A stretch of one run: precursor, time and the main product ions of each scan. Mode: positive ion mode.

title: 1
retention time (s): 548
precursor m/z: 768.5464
# mz	Abund [%]
88.112	3
184.072	2
341.306	3
421.270	1
579.544	3
627.536	43
653.547	5
709.516	2
733.675	1
751.509	2
768.551	100

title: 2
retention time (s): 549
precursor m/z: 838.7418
# mz	Abund [%]
521.460	5
523.468	6
547.471	19
549.489	13
551.504	37
565.480	26
575.499	4
577.521	12
593.511	3
653.546	75
761.503	24
761.540	4
773.537	19
778.589	14
791.543	11
803.712	11
821.710	11
838.750	100

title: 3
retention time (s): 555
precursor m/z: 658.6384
# mz	Abund [%]
360.352	16
640.629	100
658.647	73

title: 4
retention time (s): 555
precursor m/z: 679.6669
# mz	Abund [%]
362.360	6
363.359	5
642.626	6
643.650	5
644.642	100
661.665	40

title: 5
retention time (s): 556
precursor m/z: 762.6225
# mz	Abund [%]
184.072	4
577.520	41
680.622	100
702.602	5
762.614	78

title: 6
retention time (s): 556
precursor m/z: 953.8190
# mz	Abund [%]
149.022	7
205.085	9
279.160	28
296.187	3
360.349	5
640.628	100
658.620	3
658.644	3
675.665	49
846.546	5

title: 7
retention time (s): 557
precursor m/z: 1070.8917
# mz	Abund [%]
413.263	46
414.267	2
663.452	3
680.620	51
1012.807	2
1034.948	8
1070.881	100

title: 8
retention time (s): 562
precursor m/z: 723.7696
# mz	Abund [%]
88.113	25
361.274	3
426.405	3
495.264	4
551.329	4
603.536	7
607.388	6
608.568	9
625.516	13
636.662	11
663.453	30
664.446	2
674.640	3
688.637	15
705.699	10
706.494	7
706.692	7
723.768	100

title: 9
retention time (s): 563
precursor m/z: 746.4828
# mz	Abund [%]
184.071	26
272.922	9
339.289	4
425.397	7
599.498	5
601.522	50
602.519	20
603.511	4
603.548	3
604.526	3
605.491	3
605.550	100
631.559	4
648.525	3
703.462	8
729.645	3

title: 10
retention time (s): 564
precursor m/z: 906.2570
# mz	Abund [%]
59.062	1
207.031	1
221.084	3
266.999	1
281.050	4
295.102	1
341.017	5
355.069	11
400.993	1
415.039	1
429.090	15
503.114	1
577.515	2
603.534	1
871.739	1
871.776	1
889.742	1
906.261	100

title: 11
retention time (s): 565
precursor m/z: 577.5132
# mz	Abund [%]
121.102	1
123.113	1
149.132	1
163.144	1
169.083	1
177.161	1
197.080	20
203.178	1
211.098	1
237.108	1
265.257	1
311.271	1
325.281	1
527.391	1
545.398	3
559.410	3
559.609	1
577.517	100

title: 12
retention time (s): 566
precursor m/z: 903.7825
# mz	Abund [%]
603.532	2
604.514	4
604.544	4
818.614	52
819.614	3
821.629	7
859.611	4
868.775	2
886.761	4
903.772	100

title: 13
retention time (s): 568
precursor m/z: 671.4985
# mz	Abund [%]
161.132	1
189.161	1
197.080	10
263.125	1
393.294	3
419.358	1
421.390	1
507.346	1
532.502	4
532.991	1
551.503	8
573.486	11
621.479	1
639.480	2
653.474	1
654.628	1
669.362	1
671.494	100

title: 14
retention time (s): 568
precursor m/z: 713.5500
# mz	Abund [%]
197.080	16
237.110	2
411.349	2
412.358	1
439.378	4
440.382	6
467.419	3
468.411	2
495.438	3
496.449	3
524.477	2
552.502	3
577.431	1
580.551	2
640.617	1
681.515	2
695.539	1
713.549	100

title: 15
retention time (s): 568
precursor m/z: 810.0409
# mz	Abund [%]
184.071	12
208.001	16
240.229	9
493.460	14
519.462	11
523.469	11
537.487	61
549.495	11
551.498	62
551.530	9
577.521	30
625.516	100
774.756	9
777.671	16
778.652	11
792.703	10
793.656	9
793.715	12

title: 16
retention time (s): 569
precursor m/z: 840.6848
# mz	Abund [%]
197.082	2
313.270	2
524.482	1
549.486	11
551.502	39
552.508	1
566.489	3
567.491	4
655.568	22
763.491	2
763.524	2
775.553	2
793.544	2
805.751	1
823.722	3
823.753	2
840.691	100

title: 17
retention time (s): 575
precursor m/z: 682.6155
# mz	Abund [%]
247.232	3
297.235	3
297.248	3
313.273	18
325.290	7
339.287	8
365.320	25
369.351	12
383.332	49
423.386	3
553.329	2
608.407	3
609.405	4
647.631	62
665.458	22
665.587	21
665.640	39
682.619	100

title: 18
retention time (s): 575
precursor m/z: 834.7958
# mz	Abund [%]
59.062	3
184.072	1
502.493	2
577.524	1
578.509	2
627.531	1
649.508	2
649.531	2
651.582	1
747.480	4
747.504	2
747.534	1
748.504	2
758.726	1
758.748	1
799.703	2
816.811	1
834.796	100

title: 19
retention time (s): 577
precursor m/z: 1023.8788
# mz	Abund [%]
59.062	1
184.072	12
739.605	1
767.636	1
769.659	1
1023.881	100

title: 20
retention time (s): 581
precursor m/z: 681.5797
# mz	Abund [%]
255.209	31
496.266	15
537.449	5
537.474	10
552.329	18
566.530	6
607.387	3
608.388	25
664.454	100
664.680	4

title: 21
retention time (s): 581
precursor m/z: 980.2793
# mz	Abund [%]
207.029	1
221.082	3
281.050	6
295.100	1
341.018	3
355.069	6
369.120	1
415.032	2
429.088	11
503.104	8
531.484	1
898.736	1
920.562	1
945.789	1
947.213	1
963.233	1
963.259	1
980.279	100

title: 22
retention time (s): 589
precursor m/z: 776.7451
# mz	Abund [%]
184.073	4
282.282	2
300.287	2
385.272	2
392.293	1
477.440	3
503.456	2
520.507	34
538.519	9
577.508	4
577.533	1
591.553	7
716.456	5
741.422	1
758.744	2
759.715	1
759.759	2
776.744	100

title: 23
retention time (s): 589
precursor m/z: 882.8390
# mz	Abund [%]
313.273	1
467.372	2
467.434	1
483.423	1
566.549	2
567.555	27
575.503	6
591.554	7
593.514	9
594.514	1
609.565	10
797.668	1
847.779	1
865.808	5
882.832	100

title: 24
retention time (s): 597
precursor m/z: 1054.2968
# mz	Abund [%]
184.071	3
207.031	1
221.085	3
266.997	1
281.051	5
295.104	1
341.015	2
355.069	12
369.118	1
415.036	1
429.087	6
503.106	5
577.134	1
1037.241	1
1037.273	1
1054.299	100

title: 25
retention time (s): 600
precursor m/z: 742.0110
# mz	Abund [%]
524.479	1
546.521	1
576.838	1
577.853	24
600.498	1
601.516	1
627.517	1
627.537	2
659.930	9
668.631	2
669.627	1
725.466	1
725.518	2
742.006	100

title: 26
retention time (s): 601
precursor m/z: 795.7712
# mz	Abund [%]
495.440	39
496.444	60
521.456	30
522.460	57
523.471	20
524.475	38
549.487	48
550.491	100
577.518	15
578.523	41
778.694	4

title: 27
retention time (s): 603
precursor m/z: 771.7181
# mz	Abund [%]
495.439	3
496.444	10
497.447	22
498.447	16
523.474	1
524.474	7
525.478	13
526.480	12
552.503	2
553.507	7
554.511	7
698.684	1
771.724	100

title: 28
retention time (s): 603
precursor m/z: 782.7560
# mz	Abund [%]
184.072	2
495.440	4
508.477	2
509.487	44
523.471	46
524.476	2
537.516	44
551.497	2
553.505	1
723.497	2
782.751	100

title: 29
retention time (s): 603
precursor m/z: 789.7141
# mz	Abund [%]
184.076	1
185.079	1
533.471	1
539.525	1
552.512	1
561.500	1
577.514	1
589.538	1
603.530	2
604.536	11
605.546	5
771.732	1
771.780	1
787.178	1
789.713	100

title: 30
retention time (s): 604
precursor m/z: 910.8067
# mz	Abund [%]
311.245	1
553.505	1
563.533	5
565.539	11
567.563	1
577.510	1
610.557	1
611.535	5
621.487	3
623.511	2
624.538	1
637.568	2
639.555	4
651.537	5
825.693	16
875.792	6
893.787	6
910.813	100

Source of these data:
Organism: Mus musculus
Sample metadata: material: macrophages; treatment: palmitate + oleate; method: QTOF positive mode; genotype: wild type
Study: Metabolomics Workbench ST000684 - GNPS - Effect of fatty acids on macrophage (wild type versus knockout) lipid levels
